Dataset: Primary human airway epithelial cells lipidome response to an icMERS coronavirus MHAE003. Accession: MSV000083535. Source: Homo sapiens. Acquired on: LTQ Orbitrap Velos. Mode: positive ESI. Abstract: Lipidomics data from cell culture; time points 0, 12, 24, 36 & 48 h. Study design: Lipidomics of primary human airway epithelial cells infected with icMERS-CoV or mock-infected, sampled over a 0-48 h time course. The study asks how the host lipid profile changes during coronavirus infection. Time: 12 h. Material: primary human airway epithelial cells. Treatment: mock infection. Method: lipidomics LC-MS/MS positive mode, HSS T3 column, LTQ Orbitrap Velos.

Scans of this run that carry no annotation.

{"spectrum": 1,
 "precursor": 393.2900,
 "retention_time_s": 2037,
 "peaks": [[281.2572, 100], [149.0960, 81], [280.2690, 68], [150.1050, 58], [151.0906, 47], [376.3942, 30], [279.3466, 17], [167.1000, 17], [262.2428, 16], [263.2542, 16]]}

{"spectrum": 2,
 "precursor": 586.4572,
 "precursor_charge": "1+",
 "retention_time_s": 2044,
 "peaks": [[568.6863, 100], [530.6307, 43], [569.6757, 42], [528.5392, 21], [526.6666, 12], [487.4772, 9], [527.3606, 9], [501.4330, 9], [550.7366, 7], [551.6345, 7]]}

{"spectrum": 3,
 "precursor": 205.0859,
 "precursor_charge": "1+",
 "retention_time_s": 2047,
 "peaks": [[149.1344, 100], [187.1641, 55], [163.2014, 41], [188.2062, 30], [164.1507, 18], [144.9372, 12], [161.1261, 6], [147.1039, 4], [133.1559, 3], [104.1262, 3]]}

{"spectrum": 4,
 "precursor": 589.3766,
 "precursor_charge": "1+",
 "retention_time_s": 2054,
 "peaks": [[571.7288, 100], [530.6658, 66], [531.6083, 26], [529.7596, 23], [544.6297, 21], [526.6450, 18], [570.8292, 17], [553.6764, 16], [572.7852, 14], [515.7418, 12]]}

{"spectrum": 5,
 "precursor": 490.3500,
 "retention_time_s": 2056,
 "peaks": [[473.4745, 100], [273.2401, 25], [472.6530, 22], [455.4690, 13], [329.2417, 8], [471.7667, 6], [391.3961, 5], [474.0994, 4], [151.1667, 4], [434.4361, 4]]}

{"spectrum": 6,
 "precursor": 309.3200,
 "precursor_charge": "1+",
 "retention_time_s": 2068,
 "peaks": [[137.1439, 100], [109.1488, 97], [238.9971, 38], [221.2807, 35], [111.1154, 34], [197.0623, 32], [139.1686, 20], [277.3342, 20], [281.3287, 20], [234.2476, 18]]}

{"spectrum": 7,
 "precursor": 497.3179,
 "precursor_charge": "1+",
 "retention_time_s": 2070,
 "peaks": [[441.3822, 100], [479.5535, 9], [480.5438, 5], [465.5455, 3], [442.2251, 2], [439.3799, 2]]}

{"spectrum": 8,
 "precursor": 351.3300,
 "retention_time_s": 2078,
 "peaks": [[267.3321, 100], [211.2145, 49], [137.1519, 41], [197.2292, 35], [169.1806, 18], [141.0876, 17], [97.1219, 16], [208.0326, 12], [139.0903, 11], [219.1033, 9]]}

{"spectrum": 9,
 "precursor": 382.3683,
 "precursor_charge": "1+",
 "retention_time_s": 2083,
 "peaks": [[355.1380, 100], [365.3971, 23], [340.4100, 17], [322.3158, 6], [175.2262, 3], [356.0919, 3], [137.1126, 3], [123.0168, 3], [325.3951, 2], [265.2965, 2]]}

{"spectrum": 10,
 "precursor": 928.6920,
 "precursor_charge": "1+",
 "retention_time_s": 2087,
 "peaks": [[227.2579, 100], [227.9000, 13], [911.9336, 9], [359.3403, 7], [910.6682, 3]]}

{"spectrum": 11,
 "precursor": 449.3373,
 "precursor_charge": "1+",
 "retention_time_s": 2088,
 "peaks": [[431.4927, 100], [433.2308, 13], [393.4525, 10], [413.5004, 9], [123.0972, 6], [432.3693, 5], [376.4207, 3], [347.3727, 3], [333.3810, 3], [419.5035, 3]]}

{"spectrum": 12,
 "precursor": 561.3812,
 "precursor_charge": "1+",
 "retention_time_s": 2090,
 "peaks": [[543.6289, 100], [542.6743, 27], [516.5687, 27], [501.6986, 25], [503.5381, 21], [441.5286, 15], [544.6774, 14], [525.5327, 12], [515.6125, 11], [505.5415, 11]]}

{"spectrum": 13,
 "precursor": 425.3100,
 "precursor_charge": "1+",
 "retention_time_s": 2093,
 "peaks": [[369.3585, 100], [407.4630, 53], [99.1290, 19], [341.3586, 18], [155.1954, 11], [397.3913, 11], [323.3651, 8], [365.4047, 8], [141.1813, 8], [367.4549, 8]]}

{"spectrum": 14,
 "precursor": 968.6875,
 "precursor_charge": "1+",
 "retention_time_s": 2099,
 "peaks": [[227.2004, 100], [171.1378, 25], [283.2632, 24], [111.0440, 3]]}

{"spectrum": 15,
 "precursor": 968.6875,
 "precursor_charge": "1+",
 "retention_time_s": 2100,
 "peaks": [[227.2473, 100], [283.2997, 62], [951.9613, 17], [950.7864, 6], [883.7924, 6], [271.3385, 3], [557.6213, 2], [228.0794, 2], [359.3946, 2]]}

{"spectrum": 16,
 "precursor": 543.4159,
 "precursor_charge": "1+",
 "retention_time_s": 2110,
 "peaks": [[525.5403, 100], [487.4160, 66], [342.3884, 56], [500.5802, 54], [526.4736, 47], [483.4800, 23], [431.4944, 18], [485.5266, 17], [524.6534, 15], [458.2662, 12]]}

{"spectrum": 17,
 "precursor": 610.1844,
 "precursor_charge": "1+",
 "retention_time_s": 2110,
 "peaks": [[285.0095, 100], [355.0696, 96], [221.0840, 52], [299.0616, 49], [149.0448, 46], [239.0946, 33], [281.0509, 27], [400.9846, 20], [418.9952, 20], [167.0553, 17]]}

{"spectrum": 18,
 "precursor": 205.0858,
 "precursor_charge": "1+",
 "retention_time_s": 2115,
 "peaks": [[149.1878, 100], [187.2029, 93], [145.1736, 18], [135.1564, 15], [148.1545, 7], [163.9965, 7]]}

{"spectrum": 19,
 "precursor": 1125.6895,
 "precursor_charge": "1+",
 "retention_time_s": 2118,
 "peaks": [[1055.1382, 100], [1107.8356, 96], [963.9657, 91], [1090.2445, 88], [1108.9083, 87], [1083.3872, 71], [1031.2222, 27], [563.3744, 27], [946.0443, 26], [596.6897, 23]]}

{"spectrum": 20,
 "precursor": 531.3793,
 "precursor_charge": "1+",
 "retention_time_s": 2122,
 "peaks": [[377.1878, 100], [419.1979, 79], [433.2498, 68], [475.2599, 38], [489.3134, 10], [363.1361, 8], [227.0831, 7], [321.1257, 7], [269.0931, 6], [300.9097, 4]]}

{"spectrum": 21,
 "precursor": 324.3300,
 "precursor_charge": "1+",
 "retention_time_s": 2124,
 "peaks": [[212.1870, 100], [283.1748, 75], [308.3098, 64], [264.2706, 45], [267.2816, 40], [126.9954, 34], [114.0880, 29], [69.0910, 21], [156.1985, 17], [121.0910, 16]]}

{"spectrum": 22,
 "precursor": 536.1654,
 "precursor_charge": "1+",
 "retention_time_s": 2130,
 "peaks": [[299.0617, 100], [281.0511, 54], [149.0448, 51], [415.0363, 40], [344.9761, 24], [167.0554, 18], [359.0284, 15], [221.0842, 10], [223.0633, 9], [239.0946, 7]]}

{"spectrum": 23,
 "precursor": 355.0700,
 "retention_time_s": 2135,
 "peaks": [[337.3858, 100], [103.0818, 82], [175.1113, 56], [267.1585, 47], [299.3029, 33], [338.3583, 23], [320.3965, 22], [176.1850, 16], [104.0638, 14], [285.0916, 12]]}

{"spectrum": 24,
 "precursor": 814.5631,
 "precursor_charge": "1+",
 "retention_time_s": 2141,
 "peaks": [[629.7637, 100], [796.8783, 82], [695.5477, 30], [184.0819, 28], [780.8152, 25], [673.7721, 15], [778.7953, 14], [727.7683, 13], [729.6312, 12], [797.8562, 12]]}

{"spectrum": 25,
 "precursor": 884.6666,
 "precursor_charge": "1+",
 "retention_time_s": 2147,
 "peaks": [[227.2574, 100], [227.9411, 13], [867.8140, 8], [359.3948, 7], [271.2997, 5], [866.8425, 3]]}

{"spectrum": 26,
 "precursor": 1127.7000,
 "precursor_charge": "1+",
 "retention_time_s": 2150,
 "peaks": [[1110.7434, 100], [1109.7789, 88], [1041.1750, 63], [1083.7695, 55], [857.8846, 51], [843.0106, 50], [807.0146, 43], [871.9791, 37], [1084.9668, 36], [1039.0654, 35]]}

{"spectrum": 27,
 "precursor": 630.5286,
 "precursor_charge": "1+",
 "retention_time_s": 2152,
 "peaks": [[518.5858, 100], [517.6049, 19], [476.5646, 9], [475.5830, 8], [544.6529, 5], [432.5186, 5], [431.5087, 4], [519.5246, 3], [364.4300, 2], [615.7189, 2]]}

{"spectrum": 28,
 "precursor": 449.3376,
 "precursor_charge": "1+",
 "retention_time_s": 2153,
 "peaks": [[389.4800, 100], [433.2195, 82], [432.4583, 51], [123.1082, 24], [403.4792, 22], [405.4950, 21], [393.4211, 17], [404.4540, 13], [305.3739, 12], [421.5141, 11]]}

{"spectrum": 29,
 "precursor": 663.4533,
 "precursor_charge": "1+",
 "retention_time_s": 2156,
 "peaks": [[439.2032, 100], [495.2654, 87], [383.1405, 25], [551.3290, 23], [327.0782, 2]]}

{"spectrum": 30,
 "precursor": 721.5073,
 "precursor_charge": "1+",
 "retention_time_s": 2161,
 "peaks": [[184.0452, 100], [663.6117, 86], [703.7004, 80], [623.7241, 45], [702.9174, 45], [606.8069, 45], [661.7047, 43], [559.5673, 42], [704.7350, 35], [660.5247, 29]]}

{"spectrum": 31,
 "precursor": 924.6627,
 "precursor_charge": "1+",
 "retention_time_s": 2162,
 "peaks": [[227.2003, 100], [283.2631, 19], [171.1378, 19], [111.0441, 3]]}

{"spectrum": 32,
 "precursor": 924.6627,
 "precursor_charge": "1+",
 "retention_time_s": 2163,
 "peaks": [[907.9409, 100], [906.8948, 55], [839.8251, 43], [349.2391, 20], [513.4640, 17], [284.3214, 15], [543.7014, 15], [865.9137, 13], [431.4823, 13], [443.5400, 11]]}

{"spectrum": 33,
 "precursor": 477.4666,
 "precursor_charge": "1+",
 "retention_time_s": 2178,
 "peaks": [[151.1642, 100], [460.5464, 94], [364.4245, 57], [109.1124, 44], [458.7722, 34], [137.1676, 33], [123.1348, 32], [419.4633, 23], [191.2465, 19], [421.4828, 19]]}

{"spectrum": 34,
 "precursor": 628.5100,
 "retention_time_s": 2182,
 "peaks": [[517.5931, 100], [431.4917, 58], [543.6763, 53], [613.7671, 34], [557.6866, 15], [614.7784, 15], [556.7756, 13], [500.5751, 11], [610.7379, 11], [461.4841, 10]]}

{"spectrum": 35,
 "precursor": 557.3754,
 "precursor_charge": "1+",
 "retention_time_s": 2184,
 "peaks": [[445.2502, 100], [501.3127, 87], [557.3755, 24], [295.1459, 20], [389.1878, 10], [239.0829, 3], [403.3542, 3], [445.3652, 2]]}

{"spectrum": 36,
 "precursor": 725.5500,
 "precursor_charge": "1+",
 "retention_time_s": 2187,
 "peaks": [[629.5219, 100], [542.4902, 27], [631.5286, 26], [605.5457, 14], [627.5243, 10], [517.3927, 8], [666.4774, 8], [651.4441, 8], [431.3141, 8], [120.9661, 5]]}

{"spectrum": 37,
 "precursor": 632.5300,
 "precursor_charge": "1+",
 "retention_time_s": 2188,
 "peaks": [[519.6022, 100], [520.5646, 77], [433.5099, 16], [546.6483, 12], [477.5773, 12], [432.5214, 11], [545.6671, 11], [434.5042, 8], [489.6732, 5], [521.1977, 5]]}

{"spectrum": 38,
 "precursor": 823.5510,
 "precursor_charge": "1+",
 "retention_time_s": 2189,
 "peaks": [[764.6635, 100], [805.7074, 97], [763.7031, 53], [736.6881, 38], [738.6272, 35], [790.0291, 30], [711.8224, 30], [765.4738, 22], [801.7291, 21], [640.8136, 20]]}

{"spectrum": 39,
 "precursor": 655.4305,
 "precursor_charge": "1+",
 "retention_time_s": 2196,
 "peaks": [[637.6231, 100], [597.5123, 46], [570.4658, 38], [599.6750, 36], [598.8744, 32], [638.5867, 30], [543.6552, 24], [611.1741, 19], [515.4561, 18], [388.4603, 17]]}

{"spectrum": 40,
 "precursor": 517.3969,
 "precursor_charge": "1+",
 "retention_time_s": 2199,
 "peaks": [[431.5165, 100], [461.5241, 22], [500.5247, 4], [432.3536, 3], [360.4443, 2], [388.4605, 2], [430.2766, 2]]}

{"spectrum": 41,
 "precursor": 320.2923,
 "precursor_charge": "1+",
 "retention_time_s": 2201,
 "peaks": [[301.3722, 100], [303.3140, 38], [221.1193, 33], [250.2083, 32], [278.0585, 31], [189.1782, 28], [248.2357, 27], [136.9569, 26], [264.2768, 26], [134.1656, 23]]}

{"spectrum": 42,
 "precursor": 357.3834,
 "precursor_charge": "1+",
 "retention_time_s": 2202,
 "peaks": [[338.6729, 100], [340.3841, 86], [269.1831, 70], [245.2929, 45], [257.2704, 22], [341.4014, 21], [325.3896, 20], [270.2181, 20], [313.8488, 19], [297.3243, 17]]}

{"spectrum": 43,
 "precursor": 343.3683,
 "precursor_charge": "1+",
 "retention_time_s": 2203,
 "peaks": [[312.2976, 100], [259.2055, 26], [232.1696, 10], [299.3163, 9], [326.9828, 9], [240.2305, 7], [242.1140, 7], [134.0939, 5]]}

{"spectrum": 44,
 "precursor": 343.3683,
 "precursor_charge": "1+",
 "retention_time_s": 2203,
 "peaks": [[325.3978, 100], [287.3405, 28], [243.1915, 23], [244.1434, 17], [300.2518, 14], [189.0574, 13], [281.1555, 13], [327.3121, 12], [191.1550, 6], [286.3368, 6]]}

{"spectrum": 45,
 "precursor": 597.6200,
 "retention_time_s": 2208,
 "peaks": [[579.5876, 100], [505.5016, 38], [489.5275, 34], [487.4911, 25], [475.5038, 10], [251.2442, 9], [341.3044, 8], [580.5764, 6], [201.1763, 4], [255.3126, 3]]}

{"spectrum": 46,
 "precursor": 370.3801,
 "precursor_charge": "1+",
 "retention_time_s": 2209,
 "peaks": [[195.0358, 100], [116.9680, 21], [285.0094, 11], [268.9498, 8], [353.3605, 6], [310.9962, 6], [355.0694, 6], [329.0069, 6], [192.8969, 3], [118.9838, 3]]}

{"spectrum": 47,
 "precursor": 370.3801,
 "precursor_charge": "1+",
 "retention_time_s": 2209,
 "peaks": [[355.2398, 100], [353.4268, 28], [329.1556, 13], [259.2542, 13], [129.1017, 3], [195.1074, 3], [295.2289, 3], [311.2653, 2], [356.4088, 2]]}

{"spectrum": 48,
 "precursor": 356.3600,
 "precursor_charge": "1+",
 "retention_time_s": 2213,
 "peaks": [[339.3990, 100], [268.2056, 40], [104.1281, 25], [282.6966, 19], [312.1466, 18], [269.2305, 12], [270.2787, 8], [340.3916, 7], [313.3298, 6], [285.2097, 4]]}

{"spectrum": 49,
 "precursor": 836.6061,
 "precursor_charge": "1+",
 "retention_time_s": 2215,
 "peaks": [[227.2448, 100], [819.8049, 23], [227.8706, 12], [818.8184, 5], [487.4443, 5], [777.8134, 4], [531.5000, 2]]}

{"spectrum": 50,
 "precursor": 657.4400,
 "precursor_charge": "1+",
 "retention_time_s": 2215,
 "peaks": [[109.1010, 100], [537.5231, 71], [632.5026, 47], [443.0013, 44], [387.2384, 44], [124.0173, 43], [93.0344, 43], [601.6649, 43], [626.4477, 42], [90.1056, 42]]}

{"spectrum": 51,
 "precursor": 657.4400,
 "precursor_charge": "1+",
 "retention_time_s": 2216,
 "peaks": [[639.6929, 100], [537.7988, 82], [640.4717, 37], [599.7283, 32], [598.6060, 31], [559.7405, 27], [597.5346, 25], [621.6971, 21], [583.8204, 19], [572.2915, 16]]}

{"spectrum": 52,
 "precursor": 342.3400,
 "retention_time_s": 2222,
 "peaks": [[342.3372, 100], [311.2948, 51], [313.3295, 6], [298.3106, 3]]}

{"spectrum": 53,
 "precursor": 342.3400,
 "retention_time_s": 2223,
 "peaks": [[324.3650, 100], [283.3340, 7], [306.3810, 7], [294.7523, 6], [230.0565, 6], [271.2911, 5], [268.2591, 5], [279.3289, 4], [266.2156, 4], [327.3033, 3]]}

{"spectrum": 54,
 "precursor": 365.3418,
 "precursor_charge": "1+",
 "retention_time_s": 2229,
 "peaks": [[113.0598, 100], [123.1169, 74], [109.1013, 74], [137.1325, 60], [365.3367, 60], [151.1481, 52], [95.0857, 47], [123.0805, 33], [137.0962, 33], [155.1068, 32]]}

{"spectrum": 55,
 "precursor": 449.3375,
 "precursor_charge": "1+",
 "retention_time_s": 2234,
 "peaks": [[433.2493, 100], [432.4090, 81], [123.1385, 49], [393.4534, 43], [403.6523, 42], [430.7114, 29], [421.4403, 21], [408.4670, 20], [390.3041, 19], [253.2755, 19]]}

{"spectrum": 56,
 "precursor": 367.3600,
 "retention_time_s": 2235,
 "peaks": [[149.1780, 100], [123.1181, 73], [137.1459, 70], [111.1384, 52], [109.1308, 47], [177.2171, 45], [125.0882, 45], [163.2063, 43], [350.4321, 42], [181.2137, 29]]}

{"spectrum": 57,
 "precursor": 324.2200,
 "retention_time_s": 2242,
 "peaks": [[268.3140, 100], [239.2387, 52], [206.1893, 35], [205.1855, 33], [283.3343, 32], [266.2291, 30], [263.3128, 28], [166.0558, 28], [310.0060, 20], [201.0894, 18]]}

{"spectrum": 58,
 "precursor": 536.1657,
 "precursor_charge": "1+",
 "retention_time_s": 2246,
 "peaks": [[299.0616, 100], [281.0509, 52], [149.0447, 47], [415.0362, 43], [344.9761, 21], [167.0553, 19], [359.0283, 15], [221.0840, 9], [223.0632, 8], [341.0180, 7]]}

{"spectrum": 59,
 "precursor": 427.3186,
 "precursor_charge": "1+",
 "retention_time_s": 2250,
 "peaks": [[269.3367, 100], [371.4456, 96], [287.3532, 34], [189.2207, 23], [328.3947, 20], [270.1848, 16], [203.1580, 13], [380.6969, 12], [296.8949, 9], [418.3598, 9]]}

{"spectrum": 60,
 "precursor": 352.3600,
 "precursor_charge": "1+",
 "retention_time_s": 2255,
 "peaks": [[296.3701, 100], [226.2745, 98], [335.3388, 78], [151.0787, 34], [291.7068, 28], [289.3163, 27], [137.1597, 26], [239.7968, 22], [152.0648, 20], [293.3219, 16]]}
